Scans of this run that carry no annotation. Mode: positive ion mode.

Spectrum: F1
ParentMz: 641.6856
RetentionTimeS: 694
peakList:
  641.681: 100
  467.310: 9
  447.282: 8
  563.362: 7
  621.418: 6
  496.331: 6
  496.833: 6
  389.248: 6
  583.395: 5
  438.288: 5
  525.857: 4
  349.188: 4
  409.273: 4
  525.357: 4
  554.373: 4
  402.267: 4
  380.248: 4
  133.088: 4
  518.352: 4
  175.137: 4
  639.385: 4
  371.245: 4
  331.198: 4
  581.354: 4
  483.309: 3
  489.320: 3
  518.845: 3

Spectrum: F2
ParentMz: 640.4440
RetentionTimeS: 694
peakList:
  438.296: 100
  525.353: 86
  467.311: 74
  583.393: 73
  447.281: 70
  496.328: 69
  389.247: 67
  409.270: 64
  117.096: 51
  380.246: 50
  175.135: 50
  133.089: 49
  605.408: 49
  418.259: 48
  547.370: 45
  460.306: 45
  144.081: 44
  467.811: 43
  583.898: 42
  373.243: 41
  592.379: 40
  349.182: 40
  570.368: 38
  407.233: 38
  439.288: 38
  496.832: 37
  525.847: 36
  563.377: 36

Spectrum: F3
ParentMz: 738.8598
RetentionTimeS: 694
peakList:
  735.838: 100
  447.296: 90
  117.096: 87
  721.162: 85
  175.137: 84
  460.303: 83
  496.331: 77
  723.489: 77
  431.281: 72
  489.323: 71
  518.344: 66
  736.172: 65
  402.262: 64
  505.340: 63
  157.125: 62
  736.496: 61
  438.287: 61
  735.499: 60
  621.418: 59
  665.445: 58
  380.247: 56
  186.128: 54
  389.251: 54
  409.271: 53
  433.282: 53
  679.464: 51
  607.410: 50
  547.362: 48

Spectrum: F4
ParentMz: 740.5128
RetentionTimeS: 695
peakList:
  740.510: 100
  460.304: 7
  737.508: 6
  117.095: 6
  438.291: 6
  409.269: 6
  467.310: 6
  431.283: 6
  496.333: 5
  679.462: 5
  175.137: 5
  433.279: 5
  447.295: 5
  621.420: 5
  380.247: 4
  505.337: 4
  389.253: 4
  665.447: 4
  489.326: 4
  402.263: 4
  563.375: 4
  720.827: 4
  518.344: 4
  607.402: 4
  723.484: 4
  547.365: 4
  525.356: 3
  549.365: 3

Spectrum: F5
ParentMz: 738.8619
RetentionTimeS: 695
peakList:
  117.095: 100
  447.295: 99
  460.302: 77
  467.309: 69
  735.838: 67
  175.137: 67
  679.460: 65
  723.490: 62
  547.367: 60
  491.322: 60
  489.322: 58
  389.252: 58
  496.332: 55
  431.283: 55
  438.289: 54
  518.343: 54
  505.338: 53
  736.502: 52
  433.280: 52
  409.268: 49
  736.170: 47
  621.416: 45
  233.177: 44
  525.351: 44
  549.363: 42
  721.157: 42
  735.503: 40
  607.405: 40

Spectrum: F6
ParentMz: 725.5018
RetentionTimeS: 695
peakList:
  725.499: 100
  706.487: 69
  706.152: 61
  706.822: 39
  707.155: 19
  721.829: 17
  438.292: 14
  467.312: 13
  505.337: 12
  409.270: 11
  621.414: 11
  447.295: 10
  563.377: 10
  496.332: 10
  525.352: 10
  389.253: 9
  679.467: 9
  722.495: 8
  722.165: 8
  707.492: 8
  380.250: 8
  117.095: 7
  467.812: 7
  175.136: 6
  496.836: 6
  351.227: 5
  157.126: 5
  186.128: 5

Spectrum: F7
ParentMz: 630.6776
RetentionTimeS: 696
peakList:
  630.673: 100
  158.969: 9
  226.954: 8
  438.289: 8
  496.335: 7
  525.858: 6
  409.271: 6
  467.309: 6
  389.252: 6
  554.372: 5
  117.094: 5
  454.283: 5
  467.815: 5
  554.869: 5
  447.297: 4
  489.327: 4
  518.345: 4
  431.282: 4
  432.271: 4
  425.256: 4
  402.262: 4
  526.343: 4
  380.250: 3
  496.831: 3
  545.374: 3
  460.310: 3
  621.424: 3
  512.327: 3

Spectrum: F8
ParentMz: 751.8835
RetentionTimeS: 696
peakList:
  117.095: 100
  424.274: 100
  453.295: 95
  725.835: 91
  409.271: 88
  511.338: 88
  482.317: 84
  467.312: 72
  540.358: 71
  438.289: 70
  726.167: 68
  395.254: 67
  737.500: 65
  175.137: 64
  709.473: 63
  447.294: 63
  496.332: 62
  651.431: 56
  525.355: 56
  482.817: 54
  389.253: 52
  477.305: 50
  706.487: 50
  725.502: 48
  419.263: 48
  505.336: 48
  621.422: 46
  157.126: 46

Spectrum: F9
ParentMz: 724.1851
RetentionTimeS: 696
peakList:
  721.161: 100
  721.495: 77
  720.826: 72
  706.488: 61
  706.151: 61
  721.829: 37
  706.822: 31
  438.292: 23
  679.459: 22
  467.309: 20
  117.095: 20
  505.336: 19
  496.330: 19
  447.295: 18
  409.267: 18
  621.421: 16
  380.250: 16
  175.137: 16
  389.252: 15
  525.352: 14
  563.380: 14
  438.791: 13
  722.165: 12
  722.489: 12
  554.374: 11
  467.809: 11
  496.834: 10
  409.772: 10

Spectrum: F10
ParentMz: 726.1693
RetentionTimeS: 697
peakList:
  726.167: 100
  706.486: 52
  706.153: 41
  706.820: 30
  409.268: 14
  438.290: 14
  467.310: 13
  447.294: 11
  496.331: 10
  525.353: 10
  707.155: 10
  389.252: 9
  505.335: 9
  621.420: 9
  679.461: 9
  438.790: 8
  380.247: 7
  554.376: 7
  467.811: 7
  563.378: 7
  409.768: 7
  117.096: 6
  175.136: 6
  186.128: 6
  351.225: 5
  496.832: 5
  525.852: 5
  612.414: 4

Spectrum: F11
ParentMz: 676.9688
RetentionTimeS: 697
peakList:
  675.453: 100
  117.096: 95
  175.139: 90
  380.252: 84
  461.296: 82
  563.377: 82
  526.348: 75
  157.126: 74
  497.327: 74
  467.309: 69
  621.406: 67
  674.705: 65
  447.288: 65
  496.332: 65
  504.332: 64
  431.280: 63
  475.313: 63
  453.301: 61
  482.313: 59
  569.377: 58
  389.252: 57
  675.213: 56
  177.116: 53
  511.332: 53
  468.302: 52
  554.377: 52
  674.464: 52
  548.353: 52

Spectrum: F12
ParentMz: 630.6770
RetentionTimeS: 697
peakList:
  630.673: 100
  226.955: 10
  525.347: 6
  496.338: 5
  447.291: 4
  409.268: 4
  512.328: 4
  607.403: 4
  595.373: 4
  525.856: 3
  628.750: 3
  483.303: 3
  583.389: 3
  438.289: 3
  380.247: 3
  461.289: 3
  425.268: 3
  489.325: 3
  518.340: 3
  512.820: 3
  621.424: 3
  375.240: 3
  421.237: 3
  554.386: 3
  548.358: 3
  158.967: 3
  431.282: 3
  482.314: 3

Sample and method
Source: Mus musculus
Mass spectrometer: impact
Health: healthy
Treatment: uninfected control
Infection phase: post
Latitude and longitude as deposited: 32.84 N, 117.26 W
Material: feces
Time: day 64 post-infection
Extract: 50% methanol
Method: LC-MS C18 positive ESI, maXis Impact
Keywords: Chagas, fecal, Trypanosoma cruzi
Accession: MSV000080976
